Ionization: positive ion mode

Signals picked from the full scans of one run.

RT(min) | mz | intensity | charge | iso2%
7.50 | 491.274 | 4.9e3 | - | -
7.50 | 399.306 | 3.7e3 | - | -
7.51 | 241.885 | 7.2e3 | - | -
7.51 | 132.054 | 3.7e3 | - | -
7.51 | 100.112 | 3.7e3 | - | -
7.51 | 256.263 | 1.5e4 | 1 | -
7.51 | 472.364 | 5.1e3 | 1 | -
7.51 | 602.383 | 3.8e3 | - | -
7.52 | 133.063 | 4.5e3 | - | -
7.52 | 343.286 | 1.5e4 | - | -
7.52 | 182.961 | 4.4e3 | - | -
7.53 | 814.557 | 5.5e3 | 1 | -
7.54 | 255.232 | 4.3e3 | - | -
7.55 | 548.379 | 1.1e4 | 1 | -
7.55 | 352.178 | 1.1e4 | 1 | 37
7.55 | 311.151 | 1.0e4 | 1 | 38
7.55 | 219.210 | 8.5e3 | 1 | -
7.55 | 378.298 | 6.2e3 | - | -
7.55 | 229.142 | 5.3e3 | - | -
7.55 | 334.206 | 4.2e3 | - | -
7.55 | 318.225 | 3.9e3 | - | -
7.55 | 293.177 | 3.5e3 | - | -
7.56 | 720.419 | 5.6e3 | - | -
7.56 | 719.422 | 1.5e4 | 1 | -
7.57 | 722.437 | 2.1e4 | 1 | -
7.57 | 700.455 | 1.5e4 | 1 | -
7.57 | 506.494 | 3.7e3 | 1 | -
7.57 | 383.278 | 3.7e3 | - | -
7.58 | 603.534 | 7.6e3 | - | -
7.58 | 717.409 | 6.6e3 | 1 | -
7.58 | 365.161 | 5.1e3 | - | -
7.58 | 259.206 | 4.2e3 | - | -
7.59 | 305.562 | 2.4e4 | - | -
7.59 | 221.154 | 2.1e4 | - | -
7.59 | 327.216 | 1.7e4 | 1 | 16
7.59 | 118.064 | 1.7e4 | - | -
7.59 | 782.851 | 1.5e4 | - | -
7.59 | 235.169 | 1.2e4 | - | -
7.59 | 768.576 | 9.7e3 | 1 | -
7.59 | 627.532 | 8.6e3 | 1 | -
7.59 | 359.165 | 8.4e3 | - | -
7.59 | 411.182 | 8.0e3 | - | -
7.59 | 687.390 | 7.8e3 | 1 | 43
7.59 | 852.542 | 6.9e3 | 1 | -
7.59 | 271.279 | 6.4e3 | - | -
7.59 | 813.683 | 6.3e3 | - | -
7.59 | 207.136 | 6.1e3 | - | -
7.59 | 328.215 | 5.3e3 | - | -
7.59 | 757.555 | 4.9e3 | - | -
7.59 | 833.597 | 4.6e3 | - | -
7.59 | 876.573 | 4.0e3 | 1 | 64
7.59 | 417.199 | 3.9e3 | - | -
7.59 | 744.575 | 3.8e3 | - | -
7.59 | 766.569 | 3.8e3 | - | -
7.59 | 747.597 | 3.7e3 | - | -
7.59 | 794.583 | 3.5e3 | - | -
7.59 | 850.544 | 1.4e4 | - | -
7.59 | 669.416 | 1.3e4 | 1 | 10
7.59 | 752.537 | 7.6e3 | - | -
7.59 | 851.561 | 5.3e3 | - | -
7.59 | 794.596 | 4.0e3 | - | -
7.59 | 744.594 | 3.7e3 | - | -
7.59 | 245.227 | 3.7e3 | - | -
7.60 | 437.301 | 7.8e3 | - | -
7.60 | 480.343 | 4.8e3 | - | -
7.60 | 633.518 | 4.1e3 | 1 | -
7.61 | 583.325 | 3.6e3 | - | -
7.62 | 425.288 | 9.2e3 | 1 | -
7.62 | 313.273 | 8.3e3 | 1 | -
7.63 | 850.529 | 1.4e4 | 1 | 48
7.63 | 166.105 | 3.7e3 | - | -
7.64 | 623.317 | 5.2e3 | - | -
7.64 | 341.304 | 4.3e3 | 1 | -
7.65 | 343.788 | 7.3e3 | - | -
7.65 | 229.142 | 5.3e3 | - | -
7.65 | 748.454 | 3.8e3 | - | -
7.65 | 882.491 | 3.5e3 | - | -
7.66 | 471.333 | 3.7e3 | - | -
7.66 | 387.181 | 1.0e4 | - | -
7.66 | 369.208 | 7.4e3 | 1 | -
7.67 | 375.225 | 7.8e3 | - | -
7.68 | 686.399 | 8.0e3 | 1 | -
7.68 | 866.512 | 4.0e3 | - | -
7.68 | 303.218 | 3.6e3 | - | -
7.69 | 319.195 | 2.3e4 | 1 | -
7.69 | 281.247 | 2.3e4 | - | -
7.69 | 407.255 | 1.1e4 | - | -
7.69 | 335.164 | 9.3e3 | 1 | -
7.69 | 344.243 | 6.9e3 | - | -
7.69 | 666.477 | 6.5e3 | - | -
7.69 | 469.230 | 6.4e3 | - | -
7.69 | 833.581 | 6.4e3 | - | -
7.69 | 639.390 | 5.9e3 | 1 | 55
7.69 | 360.221 | 5.8e3 | - | -
7.69 | 848.540 | 5.6e3 | - | -
7.69 | 878.571 | 5.4e3 | 1 | -
7.69 | 175.147 | 4.5e3 | - | -
7.69 | 193.159 | 4.4e3 | - | -
7.69 | 161.132 | 4.4e3 | - | -
7.69 | 672.425 | 4.4e3 | 1 | -
